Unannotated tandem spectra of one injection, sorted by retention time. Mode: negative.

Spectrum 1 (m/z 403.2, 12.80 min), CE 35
peakList:
  179.0: 100.0
  161.1: 66.1
  385.1: 36.3
  149.0: 15.8
  222.9: 10.9
  180.2: 10.3
  357.0: 9.3
  143.0: 8.2
  162.0: 8.1
  334.9: 6.6
  221.9: 5.2
  386.1: 4.9
  355.8: 4.0
  357.9: 3.9
  241.0: 3.7
  370.1: 3.3
  365.9: 3.3
  344.9: 3.3
  333.8: 3.1
  276.9: 3.0
  346.1: 3.0
  359.3: 2.9
  293.2: 2.8
  221.0: 2.7
  360.0: 2.7
  197.2: 2.4
  371.1: 2.3

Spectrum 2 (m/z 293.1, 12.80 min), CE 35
peakList:
  112.8: 100.0
  275.1: 89.3
  131.1: 75.9
  119.0: 68.8
  101.0: 48.4
  218.9: 37.9
  89.0: 34.4
  142.8: 20.4
  247.9: 17.1
  224.1: 12.3
  156.9: 11.0
  162.9: 10.9
  246.8: 10.9
  225.0: 9.7
  161.0: 9.4
  274.4: 8.1
  179.0: 8.1
  235.1: 7.3
  190.6: 6.4
  132.2: 6.3
  246.1: 6.2
  165.0: 5.4
  125.1: 5.3
  248.9: 5.1
  220.1: 5.0
  250.0: 4.9
  85.0: 4.7
  276.1: 4.4
  209.0: 3.9
  149.0: 3.6
  266.3: 3.3
  113.9: 3.0
  119.8: 2.7
  154.9: 2.7
  164.0: 2.5
  143.9: 2.4

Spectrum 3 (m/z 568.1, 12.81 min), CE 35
peakList:
  348.0: 100.0
  304.1: 24.8
  520.9: 19.5
  206.8: 17.5
  521.6: 16.5
  347.3: 11.7
  522.5: 9.6
  483.8: 9.3
  484.7: 9.0
  511.0: 7.1
  499.6: 6.4
  549.8: 6.3
  482.7: 6.2
  349.1: 6.1
  359.0: 5.3
  323.4: 4.6
  498.9: 4.2
  500.6: 3.7
  534.2: 3.7
  551.1: 3.6
  504.8: 3.5
  415.9: 3.5
  322.6: 3.4
  508.3: 3.3
  320.8: 3.2
  380.0: 3.2
  478.0: 2.9
  430.7: 2.9
  367.0: 2.8
  386.8: 2.7
  406.0: 2.7
  509.2: 2.6
  501.3: 2.6
  345.2: 2.6
  469.1: 2.5
  416.9: 2.4

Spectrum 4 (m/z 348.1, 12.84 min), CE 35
peakList:
  206.9: 100.0
  304.0: 97.8
  290.8: 36.0
  305.1: 8.3
  278.9: 7.6
  208.1: 6.6
  302.9: 5.4
  280.9: 3.0

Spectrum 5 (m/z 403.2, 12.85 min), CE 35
peakList:
  179.0: 100.0
  161.1: 54.1
  385.1: 31.3
  149.1: 18.9
  223.0: 10.3
  180.1: 9.5
  386.2: 7.7
  162.0: 6.5
  143.1: 5.7
  222.0: 5.4
  356.9: 5.3
  344.8: 4.4
  241.1: 3.9
  334.6: 3.7
  359.0: 3.6
  370.0: 2.5
  293.2: 2.2
  150.1: 2.1

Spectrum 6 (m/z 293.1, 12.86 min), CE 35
peakList:
  113.0: 100.0
  130.9: 88.1
  119.0: 77.9
  275.2: 67.1
  100.9: 42.1
  89.0: 36.6
  162.9: 35.4
  218.9: 30.5
  246.9: 12.9
  224.0: 12.6
  276.1: 12.5
  143.0: 11.7
  160.9: 9.7
  248.0: 9.3
  249.1: 7.7
  132.0: 7.3
  87.0: 7.2
  165.1: 7.2
  245.8: 7.0
  157.0: 6.7
  190.9: 6.5
  224.9: 6.5
  124.9: 6.3
  234.4: 6.1
  220.9: 5.7
  114.0: 5.2
  179.0: 5.0
  250.4: 4.8
  155.9: 3.5
  265.1: 3.1
  210.0: 2.6
  207.9: 2.6
  262.0: 2.5
  95.0: 2.3
  143.8: 2.2
  102.1: 2.2

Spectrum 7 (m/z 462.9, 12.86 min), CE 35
peakList:
  404.8: 100.0
  403.1: 25.2
  404.1: 24.5
  405.7: 15.4
  394.9: 13.9
  425.1: 13.7
  416.8: 11.0
  218.9: 8.7
  380.1: 7.3
  415.7: 6.7
  418.0: 5.7
  426.0: 3.7
  306.1: 3.7
  341.1: 3.4
  396.1: 2.8
  378.4: 2.7
  305.5: 2.5
  310.6: 2.4
  161.1: 2.3
  419.9: 2.2
  275.1: 2.2
  220.9: 2.2
  162.8: 2.1
  304.1: 2.1

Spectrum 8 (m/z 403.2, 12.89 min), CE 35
peakList:
  179.0: 100.0
  161.1: 63.4
  385.1: 30.7
  149.0: 18.3
  223.0: 12.5
  180.1: 10.9
  386.1: 8.7
  356.9: 6.1
  334.9: 4.8
  241.2: 3.9
  355.9: 3.8
  315.1: 3.5
  161.9: 3.4
  143.0: 3.1
  220.7: 2.9
  221.8: 2.6
  335.7: 2.5
  357.9: 2.4
  197.2: 2.2

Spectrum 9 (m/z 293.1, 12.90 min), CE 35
peakList:
  113.0: 100.0
  131.1: 72.9
  275.0: 50.5
  118.9: 44.7
  101.0: 40.4
  162.9: 36.9
  218.9: 28.1
  88.9: 26.0
  246.9: 19.1
  224.8: 17.4
  224.0: 15.3
  220.9: 14.2
  191.0: 13.3
  143.1: 13.0
  276.0: 12.4
  165.0: 12.1
  250.1: 11.0
  178.9: 9.3
  84.9: 9.1
  249.1: 9.0
  220.0: 8.5
  247.9: 7.9
  161.0: 7.4
  149.0: 6.9
  157.1: 6.2
  264.9: 5.8
  234.8: 5.5
  273.8: 5.3
  233.8: 5.0
  246.0: 4.8
  266.8: 4.6
  290.6: 4.1
  161.9: 3.8
  213.0: 3.1
  95.1: 2.8
  158.3: 2.8

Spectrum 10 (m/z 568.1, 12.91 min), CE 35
peakList:
  347.8: 100.0
  521.9: 23.2
  304.1: 16.6
  207.0: 16.3
  521.1: 12.9
  346.8: 12.5
  484.3: 10.1
  520.2: 9.5
  523.0: 8.6
  322.9: 8.5
  498.7: 8.2
  511.0: 7.0
  345.1: 6.8
  508.3: 6.2
  524.9: 6.0
  219.1: 6.0
  348.9: 5.5
  485.0: 4.5
  500.2: 4.4
  416.1: 4.3
  416.8: 4.3
  523.8: 3.9
  489.9: 3.8
  500.9: 3.7
  487.0: 3.2
  509.0: 3.1
  478.9: 3.1
  414.5: 2.8
  430.3: 2.7
  325.2: 2.6
  549.0: 2.6
  480.6: 2.6
  359.1: 2.5
  305.9: 2.3
  387.1: 2.2
  550.2: 2.2

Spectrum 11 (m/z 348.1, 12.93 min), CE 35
peakList:
  206.9: 100.0
  304.0: 97.1
  290.9: 33.5
  305.0: 10.3
  208.0: 9.2
  278.9: 4.9
  303.0: 4.8
  281.0: 3.5

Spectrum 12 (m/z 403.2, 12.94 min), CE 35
peakList:
  179.1: 100.0
  161.0: 66.4
  385.1: 29.9
  149.0: 19.8
  180.2: 13.8
  335.0: 11.4
  143.0: 9.8
  222.9: 8.9
  356.8: 8.2
  386.2: 6.5
  359.6: 4.2
  162.1: 4.2
  220.9: 3.4
  334.1: 3.3
  197.1: 3.1
  369.9: 2.7
  318.9: 2.7
  345.1: 2.7
  335.9: 2.6
  241.1: 2.4
  222.0: 2.3
  242.1: 2.3

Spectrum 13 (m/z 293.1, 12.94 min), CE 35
peakList:
  113.0: 100.0
  218.8: 55.6
  275.0: 44.0
  131.0: 41.2
  163.0: 31.2
  119.0: 27.2
  190.9: 26.9
  223.9: 23.5
  246.9: 22.7
  101.0: 21.8
  247.9: 21.3
  157.0: 17.3
  89.0: 15.5
  161.0: 14.7
  164.9: 13.3
  221.2: 11.8
  208.9: 10.0
  224.9: 9.9
  226.0: 9.4
  246.2: 8.5
  276.2: 6.1
  264.9: 5.5
  249.1: 5.2
  273.5: 4.9
  179.1: 4.7
  245.4: 4.5
  219.8: 4.1
  161.9: 3.9
  97.1: 3.9
  251.0: 3.9
  223.2: 3.3
  250.1: 3.2
  235.1: 2.9
  155.2: 2.4
  114.0: 2.2
  189.1: 2.1

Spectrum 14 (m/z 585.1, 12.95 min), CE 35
peakList:
  240.8: 100.0
  343.1: 38.6
  367.1: 23.1
  538.9: 20.5
  537.7: 18.9
  516.3: 14.2
  181.0: 9.2
  344.1: 9.1
  409.4: 8.5
  447.9: 8.1
  499.7: 8.1
  340.9: 8.0
  500.5: 7.3
  566.9: 6.9
  539.7: 6.7
  394.0: 6.4
  423.1: 6.2
  512.9: 5.4
  449.8: 5.3
  241.9: 4.5
  501.6: 4.2
  385.1: 4.1
  514.1: 4.1
  517.6: 3.9
  282.9: 3.8
  351.0: 3.8
  446.6: 3.8
  527.7: 3.4
  332.0: 3.3
  555.8: 3.1
  549.1: 3.1
  431.7: 3.1
  483.1: 2.9
  330.9: 2.9
  547.1: 2.8
  540.8: 2.8

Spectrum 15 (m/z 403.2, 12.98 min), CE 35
peakList:
  179.0: 100.0
  161.0: 66.2
  385.0: 31.8
  149.1: 14.9
  180.2: 10.1
  223.0: 9.5
  357.0: 8.4
  334.9: 7.5
  386.1: 7.4
  162.0: 7.2
  143.0: 4.8
  220.9: 4.7
  357.9: 4.3
  221.9: 3.3
  359.3: 3.1
  333.9: 3.0
  366.1: 2.9
  131.0: 2.7
  241.1: 2.6
  369.9: 2.4
  197.0: 2.3

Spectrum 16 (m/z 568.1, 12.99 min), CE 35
peakList:
  347.8: 100.0
  304.1: 20.8
  521.8: 17.9
  207.0: 16.9
  522.8: 12.3
  498.6: 8.8
  484.9: 8.8
  520.8: 8.7
  484.1: 8.4
  500.5: 8.1
  482.9: 6.7
  501.2: 6.1
  510.7: 5.1
  548.5: 5.1
  519.9: 4.2
  380.0: 3.6
  373.0: 3.5
  307.2: 3.4
  348.8: 3.4
  549.7: 3.0
  304.8: 2.4
  493.8: 2.4
  161.0: 2.2
  449.1: 2.1
  508.5: 2.0
  480.2: 2.0

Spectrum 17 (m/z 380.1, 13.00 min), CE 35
peakList:
  302.1: 100.0
  265.1: 38.6
  303.1: 20.2
  310.8: 8.2
  342.0: 7.7
  266.1: 7.2
  242.9: 6.0
  344.1: 5.0
  332.9: 4.5
  363.1: 4.4
  335.0: 4.0
  218.8: 3.8
  240.8: 3.8
  346.2: 3.2
  238.1: 3.0
  313.0: 2.9
  361.1: 2.8
  322.6: 2.7
  320.9: 2.6

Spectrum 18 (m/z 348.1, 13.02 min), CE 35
peakList:
  207.0: 100.0
  304.0: 98.7
  290.9: 36.2
  305.0: 7.9
  278.9: 7.6
  208.0: 6.0
  303.1: 3.5
  280.9: 2.8

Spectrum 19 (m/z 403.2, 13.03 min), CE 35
peakList:
  179.0: 100.0
  161.1: 74.1
  385.1: 27.9
  149.0: 17.5
  334.9: 11.1
  386.1: 10.9
  180.0: 7.4
  162.1: 6.9
  143.1: 6.4
  356.9: 6.2
  223.0: 6.2
  370.0: 6.1
  336.0: 4.1
  358.9: 3.7
  318.9: 3.6
  333.9: 3.5
  150.0: 2.8
  359.9: 2.8
  356.1: 2.5
  241.0: 2.1
  197.2: 2.1
  123.0: 2.0
  344.0: 2.0

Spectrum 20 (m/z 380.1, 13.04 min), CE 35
peakList:
  302.0: 100.0
  265.1: 36.5
  303.1: 15.6
  342.0: 11.2
  344.1: 8.7
  334.8: 6.4
  322.9: 5.1
  320.8: 5.1
  310.8: 4.9
  343.2: 4.1
  266.0: 4.0
  238.0: 3.8
  242.8: 3.3
  333.0: 3.1
  360.9: 2.4
  241.1: 2.3
  336.9: 2.1
  363.1: 2.0

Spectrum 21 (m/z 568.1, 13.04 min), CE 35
peakList:
  347.8: 100.0
  521.9: 27.3
  207.0: 22.7
  304.0: 16.8
  484.5: 13.0
  500.8: 11.8
  348.8: 8.8
  508.7: 8.3
  499.9: 7.1
  416.5: 6.5
  347.2: 6.3
  520.8: 6.3
  218.8: 6.1
  498.6: 5.7
  530.4: 5.7
  483.2: 4.5
  305.9: 4.3
  511.2: 4.3
  548.5: 3.1
  550.4: 2.9
  549.8: 2.7
  519.9: 2.4
  485.1: 2.3
  497.3: 2.3
  242.4: 2.3
  405.8: 2.3
  224.9: 2.2
  522.9: 2.1
  493.6: 2.1
  324.8: 2.1
  344.9: 2.1
  432.9: 2.0

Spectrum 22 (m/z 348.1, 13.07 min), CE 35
peakList:
  304.0: 100.0
  207.0: 94.9
  290.9: 38.0
  305.1: 6.6
  208.1: 6.3
  278.9: 5.3
  302.9: 4.0
  281.0: 3.6

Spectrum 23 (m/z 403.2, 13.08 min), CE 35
peakList:
  179.0: 100.0
  161.0: 59.7
  385.1: 27.4
  149.1: 13.1
  180.0: 9.8
  223.0: 9.6
  162.1: 5.8
  335.1: 5.7
  143.1: 5.7
  241.1: 4.9
  356.9: 4.9
  386.0: 4.1
  221.9: 3.9
  357.9: 3.7
  355.9: 3.3
  334.0: 3.0
  221.0: 2.6
  359.9: 2.5
  197.1: 2.2
  358.9: 2.1

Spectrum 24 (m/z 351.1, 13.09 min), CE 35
peakList:
  189.0: 100.0
  292.9: 36.7
  306.0: 9.5
  209.1: 8.7
  190.1: 8.4
  294.9: 5.0
  282.0: 4.6
  291.9: 3.9
  291.2: 3.8
  305.0: 2.6
  283.0: 2.5
  306.9: 2.3
  314.0: 2.0

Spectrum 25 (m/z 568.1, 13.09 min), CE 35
peakList:
  347.8: 100.0
  521.7: 28.3
  207.0: 17.1
  520.6: 15.5
  304.0: 12.8
  484.7: 9.0
  500.7: 7.5
  322.9: 7.3
  500.0: 5.7
  522.9: 4.9
  498.8: 4.9
  219.0: 4.3
  220.8: 4.3
  508.8: 3.8
  430.9: 3.2
  160.9: 2.8
  222.7: 2.8
  307.2: 2.8
  432.6: 2.7
  416.0: 2.7
  346.1: 2.7
  525.1: 2.6
  462.7: 2.5
  348.8: 2.5
  530.9: 2.4
  482.1: 2.2
  483.1: 2.1
  489.2: 2.0

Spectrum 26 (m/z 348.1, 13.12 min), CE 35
peakList:
  207.0: 100.0
  304.0: 97.7
  290.9: 35.3
  305.1: 8.3
  278.8: 6.2
  208.1: 4.3
  303.0: 3.6
  280.8: 2.2

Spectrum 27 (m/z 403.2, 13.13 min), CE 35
peakList:
  179.0: 100.0
  161.1: 59.0
  385.0: 30.2
  149.1: 13.0
  162.1: 9.0
  180.1: 8.6
  334.8: 7.6
  386.0: 7.5
  223.0: 7.2
  143.0: 6.3
  241.2: 5.3
  357.1: 4.7
  221.9: 3.6
  220.9: 3.5
  370.1: 3.4
  292.9: 3.3
  356.2: 2.8
  358.1: 2.6
  318.1: 2.2
  197.2: 2.0

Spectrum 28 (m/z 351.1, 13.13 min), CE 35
peakList:
  189.0: 100.0
  292.9: 40.2
  306.0: 14.4
  190.1: 9.4
  209.1: 7.9
  282.1: 7.2
  291.9: 6.4
  295.0: 5.8
  294.1: 5.2
  307.1: 4.1
  304.9: 3.4
  290.9: 2.9
  314.0: 2.7
  322.9: 2.5

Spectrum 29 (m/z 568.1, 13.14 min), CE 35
peakList:
  348.0: 100.0
  521.8: 27.2
  206.9: 17.4
  304.0: 15.8
  500.7: 14.5
  347.4: 12.7
  498.7: 11.9
  520.8: 11.5
  484.1: 7.0
  510.4: 6.5
  522.9: 5.5
  508.5: 4.7
  348.9: 4.1
  483.0: 3.9
  324.1: 3.8
  346.0: 3.6
  325.0: 3.6
  405.3: 3.5
  218.8: 3.2
  416.0: 3.1
  523.9: 3.0
  432.2: 2.9
  305.3: 2.7
  511.1: 2.5
  504.9: 2.5
  549.4: 2.4
  395.1: 2.4
  432.8: 2.4
  486.2: 2.2
  294.2: 2.1
  322.1: 2.0
  470.1: 2.0

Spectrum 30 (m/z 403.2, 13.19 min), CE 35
peakList:
  179.0: 100.0
  161.0: 60.8
  385.0: 22.6
  149.0: 14.6
  180.1: 11.7
  162.0: 10.1
  222.9: 9.2
  143.0: 8.8
  356.8: 8.2
  386.0: 8.1
  334.8: 5.9
  221.1: 5.8
  222.1: 5.6
  241.1: 5.1
  333.9: 3.7
  358.9: 3.3
  197.0: 2.8
  318.9: 2.8
  344.9: 2.6
  357.9: 2.6
  369.9: 2.6
  119.1: 2.4
  293.0: 2.1
  343.9: 2.1
  311.9: 2.1
  318.2: 2.1
